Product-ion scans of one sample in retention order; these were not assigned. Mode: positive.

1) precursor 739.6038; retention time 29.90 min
184.0775, 243;
328.7315, 150;
355.3914, 93;
389.3429, 117;
392.3993, 148;
395.1242, 94;
399.3251, 149;
400.2282, 190;
424.1131, 110;
437.2991, 179;
474.3348, 200;
477.3501, 158;
485.2341, 100;
489.7213, 108;
522.4306, 125;
555.1321, 118;
599.5463, 821;
617.8423, 170;
619.5643, 105;
655.2247, 272;
666.7068, 107;
681.3951, 243;
690.5216, 194;
695.6661, 398;
711.0443, 158;
722.5170, 999;
723.5139, 375;
739.5980, 681

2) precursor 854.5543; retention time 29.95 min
184.0406, 156;
400.2017, 25;
478.3333, 40;
496.3674, 166;
542.1544, 24;
606.4384, 25;
618.4032, 73;
620.2999, 97;
636.3612, 116;
669.5663, 38;
713.6079, 88;
731.4318, 26;
767.5833, 72;
795.5038, 25;
811.4374, 83;
818.5865, 179;
836.5325, 999;
837.5728, 32

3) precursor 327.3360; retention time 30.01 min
95.0030, 30;
133.0243, 36;
139.1352, 29;
159.0854, 25;
171.0945, 28;
174.9991, 24;
177.0971, 40;
198.0890, 29;
213.0740, 27;
239.2137, 85;
245.0087, 35;
250.9895, 999;
253.1280, 51;
255.2761, 64;
257.2357, 68;
291.1818, 57;
295.2557, 26;
297.8813, 56;
309.0916, 73;
310.2615, 82;
318.7949, 78

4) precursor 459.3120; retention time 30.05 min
168.0509, 51;
204.0240, 75;
205.0882, 54;
233.0853, 100;
234.0989, 110;
259.1244, 35;
269.1183, 45;
270.0129, 37;
311.2362, 46;
320.2562, 46;
330.1537, 48;
339.2729, 73;
339.8882, 41;
359.1310, 44;
365.1845, 36;
371.2364, 56;
376.3960, 96;
385.2904, 62;
397.2726, 65;
399.2386, 97;
403.1763, 502;
414.3982, 56;
415.4386, 38;
424.0059, 52;
441.2975, 999;
442.3478, 839;
443.2577, 59;
459.3176, 648

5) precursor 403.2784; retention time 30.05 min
104.9922, 26;
137.0184, 306;
170.0963, 31;
206.0730, 115;
264.2683, 32;
320.2138, 184;
329.2424, 999;
386.2607, 174

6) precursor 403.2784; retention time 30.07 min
136.9279, 139;
205.9911, 45;
320.2184, 100;
329.2031, 999;
385.3838, 31;
386.2106, 205

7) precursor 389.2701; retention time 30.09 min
170.0586, 96;
184.1112, 25;
186.1568, 24;
205.9900, 253;
250.2433, 29;
306.1275, 485;
372.2063, 999

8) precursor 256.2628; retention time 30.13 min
56.9847, 37;
82.9893, 9;
116.0375, 38;
130.1075, 35;
139.0778, 45;
142.0658, 19;
144.1728, 123;
156.1798, 15;
158.0772, 134;
170.1925, 33;
172.1592, 39;
181.1650, 33;
183.0320, 20;
184.1553, 54;
210.0675, 22;
214.1190, 15;
220.0349, 63;
225.0509, 23;
227.1319, 29;
237.2493, 38;
239.0786, 130;
256.2604, 999

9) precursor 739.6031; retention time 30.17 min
184.0419, 985;
227.1629, 293;
391.3737, 175;
443.2069, 307;
451.0832, 190;
455.2009, 253;
460.3453, 177;
465.4951, 208;
469.2210, 190;
494.1894, 202;
503.3597, 500;
521.3518, 362;
549.2350, 186;
554.3829, 289;
598.4072, 950;
616.4390, 236;
619.6363, 281;
635.4926, 499;
641.5195, 718;
657.1854, 467;
665.5885, 222;
680.5239, 326;
681.5647, 405;
695.4023, 327;
710.4792, 304;
721.3722, 999;
722.7064, 673;
730.5173, 711

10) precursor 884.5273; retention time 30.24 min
95.0855, 22;
119.0853, 24;
122.1536, 21;
142.9472, 22;
155.0096, 30;
184.0730, 999;
233.9991, 25;
341.3040, 191;
421.1973, 26;
438.7452, 21;
457.2146, 24;
465.3531, 33;
468.2049, 21;
513.2332, 46;
522.0999, 21;
600.2249, 34;
624.4680, 31;
699.5297, 25;
753.6671, 21;
797.5046, 555;
866.4810, 44

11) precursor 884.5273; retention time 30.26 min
184.0426, 46;
341.2440, 51;
421.1578, 43;
465.2820, 44;
526.3265, 33;
552.4496, 38;
600.1661, 109;
624.4261, 86;
632.4607, 35;
650.3537, 36;
681.5006, 67;
699.5520, 226;
740.4742, 31;
743.4703, 41;
770.5438, 31;
779.6805, 35;
797.5121, 999;
798.2487, 110;
799.4137, 47;
821.8965, 32;
825.5391, 51;
826.4639, 49;
841.5692, 33;
848.5267, 150;
852.6592, 70;
865.6689, 47;
866.5520, 813;
867.5787, 48

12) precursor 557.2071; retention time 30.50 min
183.1123, 117;
339.9706, 121;
540.1415, 999

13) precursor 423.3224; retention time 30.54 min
125.0473, 54;
181.1613, 41;
185.1272, 38;
225.1833, 66;
227.1312, 33;
239.2673, 46;
241.2054, 43;
253.0972, 58;
255.2779, 48;
267.1807, 38;
273.2545, 34;
277.2644, 35;
281.2660, 42;
295.3151, 99;
333.3458, 592;
338.1028, 43;
338.9211, 44;
349.2386, 64;
350.3700, 46;
351.2863, 999;
363.2343, 85;
367.1581, 61;
369.3395, 158;
378.3046, 198;
387.3485, 135;
395.3888, 49;
405.3320, 684;
406.2999, 122

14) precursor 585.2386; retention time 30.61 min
294.2920, 93;
301.0744, 55;
339.1974, 78;
340.2507, 83;
369.7396, 108;
375.4642, 57;
389.2801, 63;
406.8464, 76;
408.7858, 85;
412.9503, 67;
414.6966, 115;
444.9629, 135;
451.7219, 80;
499.7995, 55;
502.7547, 52;
521.4591, 999;
522.4761, 548;
525.3787, 104;
526.5923, 126;
527.3335, 65;
539.4984, 304;
540.4113, 134;
542.3802, 130;
566.7728, 189;
567.5778, 590;
568.4277, 291;
576.7454, 184;
582.3681, 61

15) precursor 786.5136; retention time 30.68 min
208.1818, 27;
223.0312, 27;
225.2139, 36;
341.2280, 26;
431.4723, 29;
433.4529, 310;
502.2376, 35;
562.4034, 252;
563.3250, 54;
564.3896, 39;
579.5125, 44;
601.5765, 87;
641.2893, 30;
645.5322, 341;
654.3936, 28;
663.4709, 130;
666.4203, 28;
684.6320, 43;
688.7585, 60;
699.4993, 46;
709.2690, 26;
724.7059, 25;
726.4785, 33;
727.4819, 110;
742.4800, 28;
743.4769, 999;
768.5369, 229;
769.4075, 85

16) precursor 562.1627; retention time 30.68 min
96.1331, 34;
104.0926, 35;
123.0714, 28;
161.1325, 38;
171.9855, 31;
193.0856, 44;
194.1158, 93;
270.2432, 45;
334.2343, 178;
361.2841, 999;
362.2877, 234;
380.2284, 32;
412.9523, 29;
505.2213, 171;
506.2155, 38;
543.3801, 36;
562.1643, 456

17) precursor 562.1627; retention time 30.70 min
194.1055, 47;
270.2261, 62;
271.2822, 42;
308.2085, 40;
334.1935, 70;
341.3013, 55;
361.2354, 999;
362.2804, 261;
390.2426, 58;
419.4720, 48;
432.3529, 93;
433.3780, 44;
477.3642, 95;
481.2002, 47;
492.0602, 52;
499.3458, 73;
502.3002, 80;
503.6539, 100;
504.5197, 156;
505.2884, 214;
506.0451, 54;
516.7272, 109;
517.4963, 89;
527.4948, 41;
543.4241, 248;
544.3306, 401;
545.2804, 121;
553.9904, 96

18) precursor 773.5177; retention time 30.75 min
225.0954, 69;
342.3218, 29;
548.3468, 56;
549.3811, 112;
632.4553, 161;
650.4957, 58;
675.5758, 73;
729.4277, 115;
730.3654, 999;
731.0302, 32;
755.4536, 63;
756.5917, 161

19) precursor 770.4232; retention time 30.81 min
205.9770, 33;
222.9971, 97;
341.2772, 35;
548.3112, 201;
629.3984, 172;
647.4186, 114;
727.3505, 999;
753.3213, 71

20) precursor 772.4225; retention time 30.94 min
208.0652, 29;
223.0589, 22;
224.9951, 83;
548.2991, 155;
550.3474, 26;
631.3773, 144;
649.4492, 109;
674.6058, 31;
728.3821, 34;
729.3967, 999;
755.2792, 74

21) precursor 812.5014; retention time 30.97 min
95.0855, 57;
107.0854, 23;
109.1011, 34;
110.0213, 36;
119.0854, 24;
120.9660, 159;
121.1015, 22;
131.0857, 24;
142.0262, 119;
173.1323, 29;
184.0732, 773;
201.0911, 23;
207.9979, 999;
313.2733, 274;
339.2898, 35;
340.1144, 31;
341.3046, 58;
367.2835, 24;
395.3148, 51;
437.3253, 54;
449.3615, 43;
578.3423, 29;
605.5496, 251;
627.5311, 111;
629.4758, 162;
653.4801, 32;
671.4918, 72;
753.4710, 68

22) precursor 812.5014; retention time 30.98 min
184.0693, 84;
207.8938, 242;
313.2570, 92;
437.4276, 40;
449.3883, 84;
498.4882, 34;
500.2499, 38;
560.4934, 56;
578.3660, 161;
590.4467, 110;
594.3009, 40;
605.5021, 279;
627.5308, 92;
629.8166, 34;
635.6210, 58;
653.4491, 98;
671.4764, 457;
689.6198, 43;
714.5923, 234;
725.4083, 380;
733.5380, 36;
751.4615, 131;
753.5334, 484;
769.4396, 290;
776.4651, 90;
794.4651, 999;
795.4080, 38;
812.5061, 285

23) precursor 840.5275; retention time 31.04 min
184.0214, 26;
207.8637, 34;
310.2789, 27;
341.3299, 82;
449.3037, 22;
632.5179, 21;
633.7481, 40;
655.5966, 144;
657.5049, 32;
663.5908, 62;
681.5334, 116;
699.5374, 296;
708.5625, 48;
717.5333, 47;
740.5134, 23;
742.6835, 49;
753.5302, 79;
779.6040, 41;
781.5186, 235;
786.5895, 28;
796.5485, 25;
797.5387, 170;
804.6067, 221;
822.5333, 999;
823.6405, 24

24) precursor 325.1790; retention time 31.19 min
125.1233, 28;
149.1148, 32;
156.1764, 28;
163.1097, 56;
167.1591, 34;
177.1966, 22;
184.1683, 36;
191.1991, 51;
209.2021, 39;
212.0980, 28;
219.2772, 23;
226.2869, 53;
228.0999, 24;
254.2886, 25;
268.3276, 91;
269.1910, 41;
289.2693, 369;
290.2964, 71;
297.1994, 34;
307.3235, 999;
308.3409, 174

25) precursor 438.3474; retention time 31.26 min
326.0869, 21;
391.3750, 41;
392.2800, 196;
393.2864, 999;
403.3571, 43;
420.2368, 136;
421.3801, 51

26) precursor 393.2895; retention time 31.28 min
113.1000, 395;
140.9563, 106;
142.1679, 74;
149.0064, 84;
150.0835, 214;
151.0528, 332;
169.0946, 136;
171.1158, 77;
189.1708, 78;
191.1285, 129;
239.1805, 248;
257.0972, 78;
279.1558, 142;
280.2079, 895;
281.1739, 741;
295.2014, 75;
307.0096, 80;
333.0982, 74;
335.2857, 103;
337.1926, 98;
344.9831, 169;
349.3618, 73;
350.2236, 127;
357.3466, 168;
366.3457, 86;
375.3263, 740;
376.4110, 133;
393.2874, 999

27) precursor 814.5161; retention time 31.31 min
184.0699, 33;
341.3214, 23;
465.3575, 56;
530.2478, 57;
591.5266, 37;
629.6055, 76;
647.6303, 36;
655.6398, 118;
673.5499, 999;
674.5597, 87;
691.3503, 29;
716.6367, 144;
726.7185, 30;
727.5203, 335;
735.5414, 22;
753.4896, 71;
755.4933, 228;
756.5859, 37;
770.4900, 27;
771.5162, 151;
778.6190, 208;
796.5311, 789;
797.4122, 75

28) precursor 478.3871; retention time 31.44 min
94.0396, 38;
110.0754, 37;
124.9996, 999;
128.1694, 46;
128.9521, 52;
134.1356, 38;
184.0730, 949;
192.0000, 37;
282.1595, 47;
289.9043, 39;
394.8824, 41;
450.3328, 44;
456.9829, 43

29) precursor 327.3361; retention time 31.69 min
95.0851, 83;
98.9841, 999;
155.9037, 44;
164.9204, 166;
173.0745, 47;
174.9919, 267;
188.0859, 44;
215.0673, 51;
233.0364, 113;
251.0003, 64;
266.9892, 52

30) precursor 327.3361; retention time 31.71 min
175.0217, 116;
177.1298, 26;
181.1180, 24;
211.1367, 46;
221.1152, 26;
227.0703, 30;
228.2030, 32;
245.1428, 44;
250.9450, 999;
253.2717, 26;
263.0134, 58;
267.1364, 58;
268.3046, 31;
281.2436, 310;
282.1949, 33;
285.0811, 22;
291.1993, 28;
309.2007, 159;
310.3258, 42

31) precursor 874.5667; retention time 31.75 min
341.1082, 47;
490.3687, 39;
590.1960, 42;
592.2150, 86;
605.5138, 54;
618.2859, 43;
660.5447, 50;
674.5007, 39;
678.9441, 66;
689.6390, 591;
690.8423, 106;
707.7324, 52;
730.6118, 45;
733.5586, 156;
762.5461, 47;
769.6909, 47;
787.5347, 405;
789.2848, 121;
790.4214, 64;
815.4393, 102;
819.2839, 39;
820.5547, 52;
830.8820, 47;
838.6017, 132;
843.6993, 80;
856.5317, 999;
857.5365, 139;
869.4609, 43

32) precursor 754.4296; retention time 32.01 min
205.9602, 77;
223.1115, 131;
263.9977, 45;
289.1299, 29;
363.0960, 96;
443.1615, 55;
448.2467, 69;
461.1295, 86;
466.2898, 46;
473.4076, 48;
532.3339, 114;
613.4496, 98;
631.3917, 541;
632.1055, 26;
655.6514, 41;
656.4838, 23;
711.3728, 999;
712.3912, 26;
736.4683, 102;
737.3881, 100

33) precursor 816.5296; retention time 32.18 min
108.1307, 28;
125.1031, 29;
149.0174, 25;
184.0728, 999;
185.0769, 62;
274.2084, 31;
299.2008, 60;
310.3110, 47;
341.3044, 318;
342.7654, 31;
347.4082, 33;
395.3139, 142;
465.2335, 52;
466.2374, 36;
568.2205, 27;
631.4466, 26;
657.5104, 44

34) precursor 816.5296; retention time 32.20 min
183.9750, 140;
313.2505, 51;
334.3440, 32;
341.3789, 70;
465.1200, 34;
482.2578, 42;
513.4694, 129;
631.4580, 135;
633.5371, 30;
642.4061, 31;
649.5229, 37;
650.5168, 53;
657.8987, 96;
673.5149, 36;
675.5278, 743;
676.2715, 36;
693.5140, 45;
709.1257, 38;
718.6871, 52;
729.3351, 171;
755.5270, 73;
757.6198, 115;
758.6757, 34;
772.4465, 46;
773.5658, 68;
780.5255, 204;
798.5643, 999;
799.6493, 44

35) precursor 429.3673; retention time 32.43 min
98.9841, 999;
149.0445, 51;
206.0727, 57;
208.9525, 496;
233.0838, 30;
318.9215, 88;
341.0166, 83;
346.2289, 61;
359.0280, 155;
412.2747, 92

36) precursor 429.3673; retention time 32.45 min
174.0924, 28;
208.8508, 138;
297.3425, 80;
318.8736, 999;
319.9091, 31;
340.9448, 123;
346.2628, 40;
411.3592, 67;
412.3799, 157;
429.3649, 76

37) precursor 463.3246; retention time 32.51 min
208.0323, 57;
210.0315, 56;
322.2947, 292;
323.2849, 120;
361.2173, 29;
362.2551, 60;
379.2501, 81;
380.2413, 194;
444.3677, 277;
445.3240, 999;
446.2736, 783;
446.9575, 32;
463.3294, 119

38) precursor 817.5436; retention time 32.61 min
163.1115, 136;
164.1150, 26;
184.0731, 631;
219.1740, 999;
220.1772, 447;
308.1263, 26;
309.1248, 22;
677.4702, 81;
695.4790, 26;
775.4506, 49

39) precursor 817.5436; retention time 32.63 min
184.0374, 173;
219.0867, 726;
220.1049, 315;
308.2347, 250;
364.1565, 274;
364.9669, 83;
470.2502, 70;
471.1958, 137;
539.2291, 50;
552.2550, 47;
553.3621, 92;
576.2585, 597;
577.2164, 659;
583.2826, 51;
633.4969, 580;
675.6235, 71;
677.4343, 515;
688.5000, 52;
689.4939, 57;
695.5447, 291;
720.6730, 98;
733.4779, 81;
759.5557, 204;
774.5161, 60;
775.5426, 999;
782.6782, 161;
800.5317, 995;
801.3265, 62

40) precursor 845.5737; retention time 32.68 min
107.0495, 50;
114.0552, 42;
129.0624, 28;
146.9141, 30;
163.1110, 75;
166.8005, 28;
179.1065, 62;
184.0728, 188;
188.0746, 30;
191.9489, 30;
219.1741, 999;
252.0615, 191;
308.1241, 232;
336.1916, 108;
364.1856, 110;
369.1838, 33;
374.1547, 35;
381.7065, 32;
391.2365, 65;
409.2470, 57;
501.5125, 30;
666.8189, 27;
704.4957, 73;
777.3836, 30;
789.2108, 31;
792.6785, 40;
824.2746, 31

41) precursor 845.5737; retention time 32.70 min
219.1721, 310;
251.9848, 104;
308.1506, 707;
318.3312, 53;
336.1177, 167;
364.1718, 999;
385.2623, 64;
414.3081, 68;
470.1462, 237;
526.3936, 48;
571.3574, 62;
575.2539, 57;
576.2222, 438;
582.2509, 131;
609.5327, 95;
627.4471, 182;
704.5603, 136;
721.4020, 108;
758.6072, 48;
763.4597, 61;
766.5927, 44;
785.6964, 46;
786.3861, 182;
787.5164, 66;
789.4443, 214;
802.5571, 288;
827.4757, 558;
828.3635, 100

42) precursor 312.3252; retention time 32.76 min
83.0846, 47;
97.0524, 72;
102.1356, 145;
116.0945, 58;
120.9667, 90;
123.1269, 129;
130.0504, 74;
167.2067, 93;
171.1314, 47;
181.1483, 42;
182.2087, 62;
185.0980, 51;
202.0200, 42;
205.1993, 42;
206.2319, 80;
221.1743, 58;
227.0077, 117;
239.1960, 57;
252.0478, 123;
253.3100, 136;
257.2602, 39;
258.1630, 220;
266.2753, 211;
269.1681, 97;
276.2841, 182;
284.1566, 124;
294.1562, 999;
295.2524, 505

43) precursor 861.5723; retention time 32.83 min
107.0491, 285;
108.0526, 91;
120.9658, 401;
124.9372, 140;
142.9475, 89;
163.1116, 409;
164.1146, 99;
184.0727, 705;
194.7791, 70;
207.9978, 902;
208.8646, 69;
219.1740, 486;
220.1776, 195;
237.0488, 74;
398.4822, 77;
399.2122, 95;
463.2282, 88;
465.2329, 132;
489.5314, 78;
491.2487, 206;
679.4857, 143;
703.4850, 132;
714.8956, 75;
721.5005, 999;
739.5157, 127;
747.3262, 80;
775.5177, 567;
819.4699, 87

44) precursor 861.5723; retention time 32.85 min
207.8745, 111;
227.2023, 40;
487.1947, 44;
499.1737, 106;
510.3873, 49;
578.2676, 55;
592.2856, 252;
593.2361, 474;
640.3094, 72;
648.4071, 74;
649.3865, 80;
655.7148, 102;
677.6085, 294;
721.5220, 287;
739.6124, 185;
764.8467, 63;
775.5767, 904;
777.3202, 42;
783.6975, 46;
801.5829, 89;
802.4468, 39;
803.5688, 186;
818.2274, 41;
819.4781, 999;
821.6235, 36;
826.5654, 143;
844.4446, 436;
845.4261, 128

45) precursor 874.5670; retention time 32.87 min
184.0744, 56;
375.2016, 40;
440.4325, 46;
506.3418, 39;
524.5055, 121;
590.1670, 83;
620.8827, 40;
678.4934, 162;
689.4984, 464;
702.4772, 68;
707.6331, 38;
717.6277, 55;
733.4684, 75;
746.5555, 119;
767.6293, 51;
774.6868, 40;
787.4492, 481;
789.0986, 79;
790.1534, 77;
813.5151, 57;
815.4362, 177;
820.5374, 66;
830.7657, 122;
831.4005, 70;
838.7340, 62;
842.4236, 51;
856.5730, 999;
857.5248, 68

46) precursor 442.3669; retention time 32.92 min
111.0441, 723;
128.9534, 999;
177.8743, 437;
186.9133, 354;
246.9128, 429;
251.2351, 405;
253.1055, 438;
270.0914, 464;
288.9817, 477;
306.3170, 679;
331.3125, 651;
343.0236, 419

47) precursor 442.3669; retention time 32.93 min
129.0698, 102;
130.0181, 81;
232.0926, 78;
269.1582, 156;
270.1750, 99;
271.1759, 139;
280.1544, 100;
284.2161, 269;
304.1796, 107;
309.2541, 145;
312.9780, 526;
326.2598, 95;
340.1602, 119;
344.0844, 94;
357.1876, 307;
369.2529, 483;
379.2399, 145;
382.3678, 135;
384.7046, 116;
385.4081, 84;
386.3743, 86;
397.3575, 942;
404.4743, 96;
406.2311, 202;
410.1848, 132;
415.0833, 104;
424.3672, 999;
425.3514, 495

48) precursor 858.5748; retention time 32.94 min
110.0211, 50;
120.9660, 208;
184.0731, 619;
207.9977, 999;
443.2544, 21;
487.2173, 25;
651.5336, 151;
673.5149, 325;
771.4846, 70

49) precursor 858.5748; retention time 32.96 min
184.0269, 22;
207.8932, 127;
524.3827, 25;
574.3316, 36;
651.5371, 200;
673.5182, 999;
674.5400, 23;
691.5751, 34;
717.5994, 25;
760.5404, 111;
771.4501, 646;
799.4866, 33;
815.7489, 33;
822.6301, 29;
840.5470, 326

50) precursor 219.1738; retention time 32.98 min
82.9961, 32;
99.1154, 74;
133.1267, 72;
149.0855, 47;
160.9661, 129;
163.0639, 999;
173.1801, 67;
177.2264, 232;
178.0783, 40;
183.0957, 36;
183.9200, 71;
190.9828, 46;
201.1036, 57

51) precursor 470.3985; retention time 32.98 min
104.0413, 492;
113.9896, 470;
128.9534, 999;
145.0436, 527;
226.0295, 456;
250.8198, 451;
251.1393, 679;
252.1414, 755;
315.7406, 657;
365.2356, 603;
454.1543, 612

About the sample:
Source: Mus musculus
Acquired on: LTQ Orbitrap Velos
Extract: MPLEx chloroform/methanol, lipid phase
Time: 2 days
Strain: C57BL/6J
Method: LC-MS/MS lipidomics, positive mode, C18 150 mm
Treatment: West Nile virus E218A mutant
Material: brain cortex
Study: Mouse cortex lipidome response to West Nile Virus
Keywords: omics, lipidomics, WNV
Accession: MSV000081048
